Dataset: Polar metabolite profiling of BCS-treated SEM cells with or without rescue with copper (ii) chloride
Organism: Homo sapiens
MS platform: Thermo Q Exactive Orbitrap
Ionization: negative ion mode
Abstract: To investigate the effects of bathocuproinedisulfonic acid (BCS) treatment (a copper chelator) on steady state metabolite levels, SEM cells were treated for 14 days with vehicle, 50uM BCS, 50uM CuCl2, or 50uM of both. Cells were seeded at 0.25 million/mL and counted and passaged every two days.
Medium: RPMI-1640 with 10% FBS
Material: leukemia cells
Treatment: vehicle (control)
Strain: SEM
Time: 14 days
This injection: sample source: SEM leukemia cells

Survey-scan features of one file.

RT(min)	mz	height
9.28	375.057	1.8e5
9.28	271.987	1.6e5
9.28	563.950	1.4e5
9.28	333.027	1.1e5
9.30	257.030	1.5e6
9.31	113.036	1.1e6
9.31	285.082	3.5e5
9.31	198.954	1.6e5
9.31	291.072	1.5e5
9.31	95.025	1.1e5
9.31	347.098	1.1e5
9.31	366.988	1.0e5
9.31	341.110	1.0e5
9.33	153.028	3.9e5
9.33	333.084	2.6e5
9.33	229.047	1.6e5
9.35	379.089	3.7e5
9.35	467.067	1.3e5
9.36	195.030	2.6e5
9.36	267.015	1.1e5
9.38	367.052	1.1e5
9.38	145.051	2.3e5
9.38	258.034	2.0e5
9.38	343.031	1.9e5
9.38	100.986	1.4e5
9.38	99.045	1.3e5
9.38	258.921	1.1e5
9.40	229.036	7.4e5
9.40	387.058	3.1e5
9.40	232.925	1.3e5
9.41	219.051	4.0e5
9.41	199.025	3.5e5
9.41	178.036	2.2e5
9.41	154.947	2.1e5
9.41	155.035	1.8e5
9.41	239.020	1.7e5
9.41	144.030	1.4e5
9.41	283.046	1.1e5
9.41	111.045	1.1e5
9.43	345.058	2.2e5
9.43	322.058	1.3e5
9.43	124.988	1.1e5
9.45	300.082	1.1e5
9.46	335.043	5.3e5
9.46	169.014	4.5e5
9.46	682.133	2.5e5
9.46	185.969	2.0e5
9.46	139.023	2.0e5
9.46	184.979	1.5e5
9.46	144.067	1.5e5
9.46	136.040	1.3e5
9.46	416.947	1.2e5
9.46	381.049	1.1e5
9.48	460.960	5.8e5
9.48	231.062	4.6e5
9.48	625.952	3.2e5
9.48	334.048	1.2e5
9.48	422.004	1.1e5
9.48	169.026	4.9e5
9.48	259.057	2.8e5
9.48	363.038	2.6e5
9.48	175.025	2.5e5
9.48	92.022	1.6e5
9.48	419.084	1.6e5
9.48	302.100	1.5e5
9.48	241.011	1.2e5
9.51	277.057	1.5e6
9.51	146.039	1.0e6
9.51	333.047	7.2e5
9.51	211.025	6.0e5
9.51	243.062	5.4e5
9.51	344.977	5.3e5
9.51	535.027	4.7e5
9.51	339.960	3.8e5
9.51	185.987	3.6e5
9.51	301.057	3.2e5
9.51	266.999	2.9e5
9.51	372.971	2.8e5
9.51	389.074	2.5e5
9.51	399.012	2.4e5
9.51	314.966	2.1e5
9.51	337.042	2.0e5
9.51	334.059	1.8e5
9.51	332.060	1.7e5
9.51	359.044	1.7e5
9.51	336.075	1.2e5
9.51	377.031	1.2e5
9.51	390.982	1.1e5
9.51	481.918	1.0e5
9.51	266.014	1.0e5
9.53	227.067	2.4e5
9.53	249.024	1.3e5
9.53	425.095	1.2e5
9.53	121.029	1.4e6
9.53	315.069	5.5e5
9.53	159.041	3.7e5
9.53	292.068	3.4e5
9.53	230.986	2.1e5
9.53	453.089	2.0e5
9.53	321.096	1.9e5
9.53	343.993	1.7e5
9.53	279.036	1.7e5
9.53	137.036	1.6e5
9.53	333.068	1.6e5
9.53	320.011	1.6e5
9.53	171.066	1.6e5
9.53	435.079	1.3e5
9.53	531.976	1.1e5
9.55	341.052	3.6e5
9.55	327.997	2.5e5
9.55	309.019	2.5e5
9.55	394.912	1.3e5
9.55	371.001	1.0e5
9.56	332.076	5.0e5
9.56	265.083	4.1e5
9.56	349.020	3.4e5
9.56	361.078	3.3e5
9.56	241.036	3.0e5
9.56	250.020	2.9e5
9.56	167.035	2.9e5
9.56	289.068	2.6e5
9.56	396.998	2.6e5
9.56	151.056	2.3e5
9.56	100.040	2.0e5
9.56	281.052	1.9e5
9.56	353.037	1.9e5
9.56	405.068	1.8e5
9.56	331.046	1.7e5
9.56	166.015	1.6e5
9.56	357.047	1.5e5
9.56	329.052	1.5e5
9.56	232.083	1.4e5
9.56	367.089	1.4e5
9.56	256.046	1.4e5
9.56	337.078	1.4e5
9.56	273.061	1.3e5
9.56	401.073	1.3e5
9.56	381.105	1.1e5
9.56	170.046	1.1e5
9.56	248.078	1.1e5
9.56	342.961	1.1e5
9.56	463.052	1.0e5
9.57	383.084	2.7e5
9.57	345.083	2.5e5
9.57	357.134	1.9e5
9.58	168.028	1.7e6
9.58	246.062	9.6e5
9.58	147.043	8.8e5
9.58	149.024	8.1e5
9.58	104.035	8.0e5
9.58	323.042	7.8e5
9.58	74.025	7.4e5
9.58	255.015	7.3e5
9.58	265.057	6.1e5
9.58	305.052	5.8e5
9.58	228.051	5.2e5
9.58	212.057	4.8e5
9.58	331.055	4.4e5
9.58	377.073	4.3e5
9.58	334.076	4.0e5
9.58	221.030	4.0e5
9.58	177.041	3.7e5
9.58	319.079	2.8e5
9.58	365.073	2.7e5
9.58	189.041	2.5e5
9.58	142.015	2.3e5
9.58	271.046	2.2e5
9.58	161.029	2.2e5
9.58	262.057	2.2e5
9.58	207.051	2.1e5
9.58	202.072	2.1e5
9.58	299.041	2.0e5
9.58	321.047	1.9e5
9.58	220.046	1.9e5
9.58	326.073	1.9e5
9.58	327.036	1.9e5
9.58	249.062	1.8e5
9.58	186.026	1.8e5
9.58	339.057	1.6e5
9.58	184.062	1.6e5
9.58	77.028	1.5e5
9.58	157.014	1.4e5
9.58	274.057	1.4e5
9.58	373.042	1.4e5
9.58	226.036	1.4e5
9.58	363.057	1.3e5
9.58	250.093	1.3e5
9.58	320.081	1.2e5
9.58	123.045	1.2e5
9.58	110.991	1.2e5
9.58	276.073	1.1e5
9.58	279.072	1.1e5
9.58	184.991	1.1e5
9.58	127.077	1.1e5
9.58	291.084	1.1e5
9.60	272.041	3.5e5
9.60	409.099	1.0e6
9.60	293.052	9.1e5
9.60	369.047	7.8e5
9.60	134.049	5.0e5
9.60	272.089	3.7e5
9.60	287.041	3.5e5
9.60	347.062	3.4e5
9.60	108.042	3.4e5
9.60	232.046	3.1e5
9.60	245.078	2.5e5
9.60	205.036	2.4e5
9.60	184.002	2.4e5
9.60	233.030	2.2e5
9.60	230.078	2.0e5
9.60	245.971	1.9e5
9.60	139.004	1.9e5
9.60	183.971	1.8e5
9.60	158.127	1.8e5
9.60	278.060	1.8e5
9.60	185.046	1.7e5
9.60	229.959	1.6e5
9.60	419.093	1.6e5
9.60	141.019	1.5e5
9.60	311.041	1.4e5
9.60	294.994	1.4e5
9.60	399.057	1.3e5
9.60	255.051	1.2e5
9.60	251.020	1.2e5
9.60	285.025	1.2e5
9.60	237.004	1.2e5
9.60	189.052	1.1e5
9.60	363.094	1.1e5
9.60	264.983	1.1e5
9.60	442.056	1.1e5
9.62	407.084	2.2e5
9.63	146.056	3.5e5
9.63	498.147	2.7e5
9.63	291.036	2.5e5
9.63	291.055	2.3e5
9.63	190.036	2.3e5
9.63	476.165	2.2e5
9.63	293.099	2.0e5
9.63	183.030	1.9e5
9.63	144.007	1.6e5
9.63	578.032	1.2e5
9.63	197.009	1.1e5
9.65	329.112	1.5e6
9.65	659.234	3.6e5
9.65	397.115	2.1e5
9.65	227.020	3.2e5
9.65	131.035	2.7e5
9.65	307.031	2.7e5
9.65	681.218	2.1e5
9.65	135.045	1.1e5
9.65	315.036	1.1e5
9.65	96.009	1.1e5
9.65	244.986	1.0e5
9.67	267.072	1.6e5
9.68	102.020	5.9e5
9.68	203.056	2.8e5
9.68	154.028	1.9e5
9.68	185.155	1.8e5
9.68	135.945	1.5e5
9.68	176.035	1.5e5
9.68	116.035	1.3e5
9.68	221.009	1.0e5
9.70	695.249	3.6e5
9.70	181.014	7.0e5
9.70	351.094	2.8e5
9.73	78.959	1.5e6
9.73	275.041	1.3e6
9.73	168.043	1.3e6
9.73	122.985	1.2e6
9.73	152.012	1.1e6
9.73	162.041	9.7e5
9.73	95.962	4.4e5
9.73	242.080	3.6e5
9.73	218.067	3.3e5
9.73	228.064	3.2e5
9.73	137.024	3.0e5
9.73	159.030	2.9e5
9.73	218.035	2.9e5
9.73	98.025	2.2e5
9.73	144.030	1.9e5
9.73	139.040	1.7e5
9.73	878.316	1.7e5
9.73	122.025	1.4e5
9.73	534.160	1.3e5
9.73	174.947	1.3e5
9.73	449.108	1.3e5
9.73	136.040	1.1e5
9.75	280.036	9.9e5
9.75	427.126	3.3e5
9.75	226.049	2.0e5
9.75	130.051	1.6e6
9.75	548.190	4.7e5
9.75	114.020	3.3e5
9.75	157.087	2.4e5
9.75	365.125	2.3e5
9.75	731.260	1.6e5
9.75	160.062	1.5e5
9.75	278.047	1.3e5
9.75	112.040	1.2e5
9.75	220.032	1.1e5
9.75	175.038	1.0e5
9.78	88.040	2.8e5
9.78	156.030	2.2e5
9.78	131.083	1.9e5
9.78	126.020	1.2e5
9.78	136.037	1.2e5
9.78	207.023	1.1e5
9.80	283.067	3.4e5
9.80	178.036	2.4e5
9.80	396.970	2.3e5
9.80	259.057	1.9e5
9.80	343.092	1.8e5
9.80	243.051	1.5e5
9.80	185.009	1.1e5
9.82	293.031	1.1e5
9.83	201.041	5.7e5
9.83	391.089	4.9e5
9.83	194.046	1.5e5
9.83	187.098	1.2e5
9.83	109.029	1.1e5
9.83	220.147	1.0e5
9.85	300.049	4.0e5
9.85	203.020	3.2e5
9.85	869.193	2.3e5
9.85	708.106	2.0e5
9.85	186.953	1.8e5
9.85	247.094	1.4e5
9.88	76.012	2.6e5
9.88	689.129	2.1e5
9.88	374.087	2.1e5
9.88	209.009	1.9e5
9.88	157.051	1.5e5
9.88	469.085	1.2e5
9.88	127.040	1.0e5
9.90	232.946	1.0e5
9.90	686.126	1.6e6
9.90	563.987	2.2e5
9.90	197.978	2.2e5
9.90	205.961	1.3e5
9.90	337.042	1.1e5
9.92	502.995	3.1e5
9.92	503.116	2.6e5
9.92	281.030	1.7e5
9.92	459.065	1.5e5
9.92	502.755	1.5e5
9.92	526.039	1.5e5
9.93	99.009	7.8e5
9.93	412.064	2.4e5
9.93	364.070	2.2e5
9.93	154.996	2.2e5
9.93	202.036	2.1e5
9.93	461.074	1.8e5
9.93	252.022	1.4e5
9.93	566.981	1.2e5
9.93	145.124	1.1e5
9.93	334.126	1.1e5
9.93	179.046	1.0e5
9.93	226.018	1.0e5
9.95	123.999	1.0e6
9.95	473.081	9.2e5
9.95	525.037	8.3e5
9.95	252.526	2.4e5
9.95	221.030	2.4e5
9.95	226.083	2.4e5
9.95	260.071	2.2e5
9.95	197.057	2.2e5
9.95	558.976	1.9e5
9.95	175.018	1.8e5
9.95	343.020	1.8e5
9.95	678.077	1.6e5
9.95	354.073	1.5e5
9.95	108.004	1.4e5
9.95	125.766	1.3e5
9.95	232.925	1.3e5
9.95	185.118	1.1e5
9.97	363.034	1.6e6
9.97	675.074	1.0e6
9.97	489.075	1.7e5
9.97	697.056	1.7e5
9.97	251.024	1.9e6
9.97	219.051	7.7e5
9.97	381.046	6.6e5
9.97	134.047	4.7e5
9.97	236.037	4.3e5
9.97	261.062	3.9e5
9.97	212.020	1.8e5
9.97	286.050	1.7e5
9.97	205.160	1.7e5
9.97	110.991	1.3e5
9.97	279.948	1.3e5
9.97	248.049	1.2e5
9.97	159.066	1.1e5
9.97	250.145	1.0e5
9.97	152.035	1.0e5
9.97	319.068	1.0e5
9.99	319.040	1.4e5
10.00	203.056	2.9e5
10.00	502.749	1.3e5
10.00	320.041	1.3e5
10.00	541.011	1.2e5
